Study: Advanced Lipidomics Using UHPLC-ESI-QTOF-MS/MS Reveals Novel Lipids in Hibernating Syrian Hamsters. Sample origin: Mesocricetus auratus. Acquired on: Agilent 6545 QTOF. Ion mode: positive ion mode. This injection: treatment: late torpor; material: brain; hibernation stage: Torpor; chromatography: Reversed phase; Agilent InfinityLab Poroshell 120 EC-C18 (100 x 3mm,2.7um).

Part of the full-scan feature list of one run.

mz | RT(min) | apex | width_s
349.062 | 0.69 | 7.9e3 | 3
327.080 | 0.70 | 5.1e4 | 4
305.098 | 0.70 | 4.1e4 | 4
631.171 | 0.70 | 3.0e4 | 3
130.050 | 0.72 | 5.8e5 | 4
148.061 | 0.72 | 2.4e5 | 4
102.055 | 0.72 | 7.1e4 | 4
147.077 | 0.72 | 2.5e4 | 4
129.066 | 0.72 | 1.7e4 | 3
113.000 | 0.72 | 1.1e4 | 3
132.077 | 0.74 | 1.1e6 | 4
162.113 | 0.74 | 2.6e5 | 4
104.071 | 0.74 | 2.5e4 | 4
258.110 | 0.74 | 1.8e4 | 3
160.133 | 0.74 | 1.4e4 | 4
146.117 | 0.74 | 7.6e3 | 4
134.045 | 0.74 | 7.5e3 | 4
192.123 | 0.74 | 6.1e3 | 3
243.183 | 0.75 | 7.1e4 | 3
126.022 | 0.75 | 5.3e4 | 4
245.180 | 0.75 | 2.4e4 | 3
136.048 | 0.75 | 2.3e4 | 3
476.307 | 0.75 | 2.3e4 | 5
432.280 | 0.75 | 2.1e4 | 5
154.059 | 0.75 | 1.8e4 | 3
520.333 | 0.75 | 1.8e4 | 4
102.092 | 0.75 | 1.7e4 | 7
114.067 | 0.75 | 1.4e4 | 7
307.044 | 0.75 | 1.4e4 | 4
564.359 | 0.75 | 1.3e4 | 5
169.986 | 0.75 | 1.0e4 | 3
185.959 | 0.75 | 8.9e3 | 3
608.385 | 0.75 | 8.4e3 | 5
629.314 | 0.75 | 8.0e3 | 3
176.041 | 0.75 | 7.5e3 | 3
104.108 | 0.77 | 7.8e6 | 6
134.118 | 0.77 | 1.2e5 | 4
221.186 | 0.77 | 5.5e4 | 4
409.184 | 0.77 | 5.0e4 | 4
365.157 | 0.77 | 4.3e4 | 4
453.210 | 0.77 | 4.2e4 | 4
321.131 | 0.77 | 3.5e4 | 3
170.033 | 0.77 | 3.4e4 | 4
497.236 | 0.77 | 2.9e4 | 4
541.262 | 0.77 | 2.1e4 | 4
388.254 | 0.77 | 1.7e4 | 4
207.207 | 0.77 | 1.6e4 | 4
585.288 | 0.77 | 1.3e4 | 4
344.228 | 0.77 | 1.1e4 | 5
116.071 | 0.77 | 1.0e4 | 5
207.990 | 0.77 | 8.3e3 | 3
201.934 | 0.77 | 8.0e3 | 4
207.014 | 0.77 | 6.9e3 | 3
137.046 | 0.79 | 9.7e4 | 6
277.105 | 0.79 | 1.9e4 | 4
253.209 | 0.79 | 1.2e4 | 4
156.042 | 0.79 | 1.0e4 | 5
239.149 | 0.79 | 8.5e3 | 5
283.175 | 0.79 | 6.6e3 | 5
123.055 | 0.80 | 1.5e4 | 4
175.001 | 0.80 | 7.8e3 | 6
120.081 | 0.82 | 1.7e4 | 5
150.055 | 0.82 | 1.5e4 | 4
316.212 | 0.89 | 1.8e4 | 3
184.073 | 0.90 | 2.8e4 | 24
148.097 | 0.92 | 7.5e3 | 203
175.119 | 0.99 | 4.9e4 | 31
473.266 | 1.09 | 3.1e5 | 4
415.212 | 1.09 | 3.6e4 | 4
119.090 | 1.09 | 2.3e4 | 211
432.238 | 1.09 | 1.6e4 | 4
110.071 | 1.12 | 1.2e4 | 38
453.343 | 1.19 | 7.2e3 | 389
156.077 | 1.20 | 1.4e4 | 35
343.296 | 1.25 | 6.7e3 | 5
227.175 | 1.30 | 9.0e3 | 198
128.107 | 1.35 | 6.5e3 | 500
194.118 | 1.39 | 7.6e3 | 387
244.263 | 1.49 | 1.0e4 | 5
225.131 | 1.50 | 9.9e3 | 201
118.087 | 1.52 | 4.4e5 | 211
340.259 | 1.53 | 1.2e4 | 221
149.023 | 1.58 | 1.2e4 | 7
297.082 | 1.63 | 1.0e4 | 4
223.064 | 1.63 | 9.9e3 | 4
570.282 | 1.65 | 1.1e4 | 5
488.358 | 1.72 | 7.0e3 | 5
431.348 | 1.73 | 9.8e3 | 6
355.284 | 1.73 | 6.4e3 | 6
444.332 | 1.75 | 1.0e4 | 5
222.112 | 1.78 | 3.7e4 | 201
400.305 | 1.80 | 7.5e3 | 4
224.128 | 1.92 | 6.9e4 | 208
568.339 | 1.95 | 1.0e4 | 5
494.324 | 1.97 | 1.4e4 | 8
544.340 | 2.02 | 1.5e4 | 5
448.342 | 2.02 | 9.1e3 | 4
526.293 | 2.05 | 1.9e4 | 5
288.290 | 2.10 | 1.2e5 | 5
568.340 | 2.10 | 5.8e4 | 5
502.293 | 2.12 | 1.7e4 | 5
544.340 | 2.17 | 9.2e4 | 4
526.293 | 2.18 | 1.2e5 | 4
548.274 | 2.18 | 1.8e4 | 5
570.256 | 2.18 | 7.1e3 | 5
520.339 | 2.23 | 1.7e4 | 5
502.293 | 2.25 | 8.8e4 | 5
524.277 | 2.25 | 1.4e4 | 5
546.257 | 2.25 | 6.3e3 | 4
463.131 | 2.30 | 1.6e4 | 4
371.101 | 2.30 | 1.4e4 | 4
297.082 | 2.30 | 1.4e4 | 4
223.064 | 2.30 | 1.3e4 | 4
445.120 | 2.30 | 1.2e4 | 4
400.342 | 2.40 | 2.1e4 | 5
496.340 | 2.42 | 9.3e4 | 4
922.010 | 2.42 | 4.1e4 | 497
402.358 | 2.43 | 7.1e3 | 187
288.290 | 2.52 | 1.1e5 | 5
454.292 | 2.52 | 6.3e3 | 4
426.358 | 2.58 | 2.4e4 | 6
923.012 | 2.58 | 7.3e3 | 500
522.356 | 2.60 | 9.0e4 | 4
554.393 | 2.60 | 4.6e4 | 4
518.322 | 2.60 | 4.0e4 | 5
496.341 | 2.62 | 7.4e5 | 5
104.107 | 2.62 | 1.2e4 | 6
454.293 | 2.70 | 4.2e4 | 5
480.309 | 2.70 | 1.7e4 | 6
476.275 | 2.70 | 7.3e3 | 5
522.356 | 2.78 | 3.7e5 | 5
544.337 | 2.78 | 1.7e4 | 6
104.107 | 2.78 | 1.1e4 | 6
580.408 | 2.78 | 8.6e3 | 4
348.289 | 2.80 | 1.6e4 | 5
406.342 | 2.80 | 1.6e4 | 4
480.309 | 2.87 | 8.2e4 | 5
502.290 | 2.87 | 1.3e4 | 5
524.272 | 2.87 | 6.3e3 | 5
530.324 | 2.92 | 1.5e4 | 4
526.314 | 2.92 | 7.1e3 | 6
425.266 | 2.97 | 8.6e3 | 4
420.311 | 2.97 | 6.3e3 | 4
316.321 | 3.00 | 7.2e4 | 5
371.102 | 3.07 | 9.9e4 | 5
554.176 | 3.07 | 8.5e4 | 4
595.202 | 3.07 | 3.6e4 | 4
537.149 | 3.07 | 1.2e4 | 4
519.139 | 3.07 | 6.7e3 | 5
223.064 | 3.07 | 6.5e3 | 5
438.298 | 3.08 | 1.3e4 | 5
300.290 | 3.18 | 1.6e4 | 5
464.314 | 3.22 | 3.9e4 | 5
486.295 | 3.22 | 7.5e3 | 5
524.371 | 3.27 | 1.6e4 | 5
428.374 | 3.28 | 9.7e3 | 6
430.389 | 3.28 | 6.1e3 | 88
326.305 | 3.37 | 3.0e4 | 6
384.358 | 3.37 | 1.4e4 | 6
482.324 | 3.37 | 9.2e3 | 5
445.120 | 3.42 | 1.4e4 | 4
353.267 | 3.42 | 8.0e3 | 5
494.173 | 3.42 | 7.5e3 | 4
128.954 | 3.42 | 6.8e3 | 347
316.321 | 3.43 | 5.2e4 | 5
524.372 | 3.47 | 1.6e5 | 4
546.353 | 3.47 | 9.8e3 | 4
104.107 | 3.47 | 7.6e3 | 6
482.324 | 3.55 | 8.9e4 | 4
353.267 | 3.55 | 7.1e4 | 6
331.284 | 3.55 | 2.3e4 | 4
504.306 | 3.55 | 1.6e4 | 5
727.601 | 3.55 | 1.2e4 | 6
526.288 | 3.55 | 9.0e3 | 5
683.543 | 3.55 | 8.1e3 | 5
313.274 | 3.55 | 7.8e3 | 4
369.240 | 3.55 | 6.8e3 | 7
550.386 | 3.57 | 1.4e4 | 5
508.340 | 3.65 | 9.2e3 | 5
628.195 | 3.75 | 2.4e5 | 5
669.222 | 3.75 | 1.0e5 | 5
371.101 | 3.75 | 2.2e4 | 5
223.064 | 3.75 | 1.6e4 | 5
445.120 | 3.75 | 6.9e3 | 5
466.329 | 3.90 | 1.9e4 | 5
444.379 | 3.93 | 1.7e4 | 8
568.192 | 4.12 | 4.6e4 | 4
609.218 | 4.12 | 1.2e4 | 4
519.139 | 4.12 | 6.4e3 | 4
381.297 | 4.20 | 2.0e4 | 4
382.441 | 4.22 | 8.3e3 | 45
497.395 | 4.30 | 1.2e4 | 5
702.215 | 4.32 | 3.2e5 | 5
743.241 | 4.32 | 1.8e5 | 4
142.123 | 4.32 | 7.3e3 | 388
381.298 | 4.33 | 9.2e4 | 6
391.284 | 4.33 | 6.1e4 | 5
359.316 | 4.33 | 3.4e4 | 4
449.338 | 4.33 | 3.2e4 | 6
149.023 | 4.33 | 1.5e4 | 5
